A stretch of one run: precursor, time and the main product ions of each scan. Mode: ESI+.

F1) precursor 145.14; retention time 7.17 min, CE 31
- 127.00 / 999
- 103.17 / 30
- 102.03 / 95
- 99.11 / 283
- 98.16 / 40
- 85.11 / 213

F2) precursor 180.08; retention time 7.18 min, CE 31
- 179.70 / 27
- 163.03 / 999
- 162.01 / 745
- 161.07 / 206
- 153.17 / 24
- 152.09 / 243
- 150.98 / 601
- 149.09 / 21
- 148.00 / 28
- 147.01 / 42
- 145.16 / 37
- 143.86 / 25
- 138.22 / 28
- 137.08 / 52
- 135.13 / 198
- 134.10 / 665
- 133.10 / 698
- 132.31 / 81
- 123.10 / 49
- 121.21 / 22
- 119.19 / 21
- 105.16 / 41

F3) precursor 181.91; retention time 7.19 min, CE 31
- 165.15 / 24
- 163.98 / 468
- 163.27 / 169
- 162.14 / 32
- 154.09 / 54
- 153.14 / 26
- 136.10 / 65
- 135.11 / 378
- 134.16 / 999
- 133.17 / 478

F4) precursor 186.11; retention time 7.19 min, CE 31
- 170.08 / 999
- 169.06 / 967
- 168.26 / 396
- 167.10 / 761
- 158.14 / 65
- 157.09 / 183
- 153.15 / 47
- 151.22 / 100
- 150.47 / 43
- 149.16 / 48
- 142.89 / 214
- 140.15 / 78
- 139.12 / 161
- 138.27 / 58
- 126.05 / 52
- 123.17 / 181
- 120.00 / 133
- 111.19 / 54
- 110.18 / 426
- 104.05 / 105
- 95.04 / 106
- 77.13 / 64

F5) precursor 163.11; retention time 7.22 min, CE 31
- 149.00 / 21
- 147.14 / 38
- 145.95 / 437
- 145.07 / 287
- 144.07 / 73
- 135.92 / 46
- 135.00 / 78
- 134.06 / 54
- 132.00 / 65
- 131.15 / 32
- 127.05 / 32
- 121.15 / 39
- 119.01 / 94
- 118.32 / 32
- 117.08 / 168
- 107.05 / 999
- 105.16 / 34
- 101.19 / 57
- 100.41 / 27
- 89.15 / 263

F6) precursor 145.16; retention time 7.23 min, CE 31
- 127.02 / 999
- 103.15 / 34
- 101.98 / 107
- 99.09 / 269
- 98.14 / 31
- 85.12 / 236

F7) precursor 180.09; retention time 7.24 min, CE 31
- 180.13 / 20
- 163.16 / 999
- 162.01 / 783
- 161.05 / 185
- 152.18 / 210
- 150.95 / 527
- 146.93 / 31
- 145.06 / 46
- 137.08 / 44
- 135.16 / 225
- 134.14 / 819
- 133.10 / 689
- 132.10 / 53
- 123.17 / 24
- 121.11 / 28
- 109.23 / 25
- 105.19 / 42

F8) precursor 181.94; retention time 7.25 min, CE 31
- 163.98 / 535
- 163.27 / 147
- 161.95 / 31
- 154.04 / 62
- 153.07 / 24
- 136.11 / 66
- 135.11 / 377
- 134.13 / 999
- 133.10 / 442

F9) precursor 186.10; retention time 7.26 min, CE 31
- 170.02 / 984
- 169.08 / 999
- 168.21 / 370
- 167.09 / 786
- 158.16 / 56
- 157.08 / 165
- 153.11 / 60
- 151.09 / 125
- 149.06 / 49
- 142.98 / 208
- 140.11 / 65
- 139.09 / 131
- 138.23 / 61
- 126.17 / 39
- 125.06 / 47
- 123.18 / 229
- 120.08 / 149
- 111.23 / 58
- 110.08 / 371
- 104.12 / 104
- 95.12 / 87
- 77.10 / 80

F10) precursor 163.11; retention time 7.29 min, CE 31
- 149.06 / 23
- 147.05 / 52
- 145.94 / 544
- 145.04 / 286
- 144.04 / 91
- 135.96 / 70
- 135.03 / 103
- 134.02 / 40
- 132.02 / 61
- 131.07 / 26
- 127.15 / 22
- 121.12 / 46
- 119.02 / 142
- 118.13 / 36
- 117.08 / 191
- 107.04 / 999
- 105.00 / 49
- 103.14 / 26
- 101.16 / 77
- 89.06 / 281

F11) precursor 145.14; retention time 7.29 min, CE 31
- 127.06 / 999
- 126.26 / 56
- 103.10 / 36
- 102.03 / 94
- 99.08 / 266
- 98.27 / 42
- 85.12 / 241

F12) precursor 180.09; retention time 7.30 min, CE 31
- 180.12 / 21
- 165.11 / 27
- 163.11 / 999
- 161.99 / 782
- 160.98 / 184
- 153.17 / 37
- 152.07 / 220
- 150.95 / 484
- 148.09 / 25
- 146.95 / 27
- 145.06 / 38
- 138.13 / 35
- 137.06 / 38
- 135.18 / 174
- 134.13 / 700
- 133.10 / 713
- 132.10 / 56
- 123.16 / 36
- 121.16 / 34
- 120.13 / 22
- 119.22 / 22
- 105.07 / 78

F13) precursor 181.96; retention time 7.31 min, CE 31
- 164.99 / 22
- 163.97 / 558
- 163.25 / 170
- 162.00 / 38
- 154.14 / 57
- 153.11 / 33
- 140.17 / 21
- 136.15 / 63
- 135.13 / 420
- 134.14 / 999
- 133.14 / 445

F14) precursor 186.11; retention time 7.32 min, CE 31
- 169.96 / 999
- 169.00 / 870
- 168.16 / 324
- 167.07 / 627
- 158.10 / 43
- 157.08 / 122
- 153.10 / 25
- 151.16 / 122
- 149.14 / 44
- 142.90 / 171
- 140.14 / 64
- 139.17 / 138
- 138.09 / 26
- 125.15 / 37
- 123.11 / 218
- 120.00 / 115
- 115.12 / 23
- 111.17 / 41
- 110.12 / 354
- 104.10 / 96
- 95.12 / 95
- 77.13 / 65

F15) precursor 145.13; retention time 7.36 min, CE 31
- 127.01 / 999
- 103.09 / 36
- 101.98 / 79
- 99.09 / 280
- 98.17 / 44
- 85.11 / 285

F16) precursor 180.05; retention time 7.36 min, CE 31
- 165.22 / 31
- 163.07 / 999
- 162.06 / 789
- 161.14 / 273
- 153.06 / 37
- 152.04 / 287
- 150.94 / 694
- 148.91 / 23
- 147.93 / 37
- 147.05 / 41
- 145.07 / 42
- 138.13 / 42
- 137.14 / 40
- 136.09 / 31
- 135.11 / 170
- 134.14 / 722
- 133.13 / 850
- 132.17 / 88
- 123.16 / 37
- 121.16 / 29
- 119.07 / 31
- 105.11 / 67

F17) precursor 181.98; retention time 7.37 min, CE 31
- 165.09 / 24
- 163.99 / 439
- 163.22 / 171
- 162.04 / 31
- 154.08 / 64
- 153.11 / 32
- 140.14 / 24
- 139.12 / 24
- 136.10 / 73
- 135.14 / 455
- 134.15 / 999
- 133.15 / 504

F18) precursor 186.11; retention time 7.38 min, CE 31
- 170.09 / 961
- 169.06 / 999
- 168.25 / 404
- 167.04 / 636
- 158.15 / 46
- 157.06 / 153
- 153.15 / 44
- 151.06 / 150
- 150.18 / 40
- 149.13 / 53
- 143.09 / 169
- 142.28 / 36
- 140.18 / 65
- 139.12 / 154
- 138.10 / 42
- 123.14 / 235
- 120.09 / 147
- 111.18 / 57
- 110.13 / 332
- 104.05 / 101
- 95.13 / 100
- 77.03 / 68

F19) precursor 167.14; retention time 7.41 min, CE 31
- 150.14 / 236
- 149.05 / 999
- 148.20 / 252
- 140.18 / 102
- 139.15 / 415
- 138.09 / 253
- 137.08 / 33
- 136.18 / 50
- 134.96 / 94
- 131.16 / 71
- 130.20 / 37
- 126.11 / 32
- 125.14 / 185
- 124.16 / 92
- 123.10 / 189
- 121.16 / 642
- 120.09 / 628
- 111.20 / 44
- 109.15 / 73
- 107.09 / 193
- 105.14 / 109
- 81.05 / 43

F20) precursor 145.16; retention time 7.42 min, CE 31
- 127.07 / 999
- 126.26 / 64
- 103.11 / 38
- 102.08 / 78
- 99.11 / 281
- 98.11 / 36
- 86.17 / 26
- 85.05 / 357

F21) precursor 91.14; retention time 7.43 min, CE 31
- 73.16 / 999
- 61.22 / 26

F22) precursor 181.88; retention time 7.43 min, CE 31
- 165.11 / 33
- 164.01 / 241
- 163.28 / 190
- 162.12 / 50
- 154.09 / 73
- 153.06 / 45
- 148.99 / 40
- 136.10 / 65
- 135.08 / 440
- 134.15 / 999
- 133.16 / 473

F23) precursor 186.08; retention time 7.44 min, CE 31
- 170.04 / 999
- 169.06 / 862
- 168.25 / 359
- 167.06 / 556
- 158.17 / 33
- 157.10 / 108
- 150.99 / 133
- 149.10 / 55
- 142.89 / 183
- 141.13 / 31
- 140.17 / 57
- 139.10 / 122
- 138.09 / 31
- 125.11 / 29
- 123.17 / 199
- 120.01 / 142
- 111.12 / 49
- 110.12 / 300
- 104.12 / 83
- 100.20 / 25
- 95.05 / 83
- 77.07 / 57

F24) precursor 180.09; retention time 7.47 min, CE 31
- 165.19 / 26
- 163.16 / 999
- 162.06 / 507
- 161.27 / 285
- 153.11 / 25
- 152.06 / 253
- 150.96 / 539
- 150.02 / 35
- 149.15 / 25
- 148.06 / 62
- 146.95 / 102
- 145.96 / 20
- 144.92 / 64
- 139.19 / 21
- 137.09 / 41
- 135.13 / 252
- 134.16 / 836
- 133.10 / 761
- 132.15 / 94
- 123.06 / 58
- 120.22 / 26
- 105.18 / 56

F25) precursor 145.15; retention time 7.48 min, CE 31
- 127.01 / 999
- 103.17 / 34
- 102.03 / 62
- 99.06 / 237
- 98.18 / 30
- 86.09 / 27
- 85.14 / 360

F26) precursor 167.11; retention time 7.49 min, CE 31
- 150.16 / 142
- 149.05 / 999
- 148.00 / 195
- 140.16 / 61
- 139.18 / 489
- 138.08 / 229
- 134.99 / 143
- 131.15 / 43
- 130.11 / 31
- 125.16 / 178
- 124.05 / 56
- 123.16 / 142
- 122.10 / 48
- 121.11 / 729
- 120.08 / 762
- 111.01 / 85
- 109.16 / 75
- 108.34 / 28
- 107.13 / 209
- 105.05 / 105
- 97.13 / 31
- 81.22 / 38

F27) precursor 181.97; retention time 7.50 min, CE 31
- 165.03 / 38
- 164.03 / 235
- 163.28 / 161
- 162.12 / 27
- 161.15 / 24
- 154.05 / 63
- 153.08 / 36
- 148.92 / 49
- 140.13 / 25
- 139.05 / 22
- 136.18 / 69
- 135.12 / 449
- 134.15 / 999
- 133.10 / 462
- 123.07 / 27
- 105.04 / 30

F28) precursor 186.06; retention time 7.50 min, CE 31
- 169.99 / 998
- 169.10 / 999
- 168.27 / 364
- 167.12 / 658
- 158.11 / 49
- 157.08 / 156
- 153.18 / 46
- 151.25 / 93
- 150.58 / 65
- 149.22 / 57
- 143.02 / 171
- 142.30 / 36
- 140.16 / 51
- 139.13 / 144
- 138.18 / 41
- 123.15 / 208
- 120.08 / 126
- 111.23 / 53
- 110.12 / 349
- 104.05 / 112
- 95.10 / 93
- 77.06 / 66

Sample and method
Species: Rattus norvegicus
MS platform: Thermo Q Exactive Orbitrap
Method: positive mode, reversed phase C18-PFP
Material: brain tissue
Sample: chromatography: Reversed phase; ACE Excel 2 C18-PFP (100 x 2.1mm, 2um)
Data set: Cocaine administration and withdrawal
Repository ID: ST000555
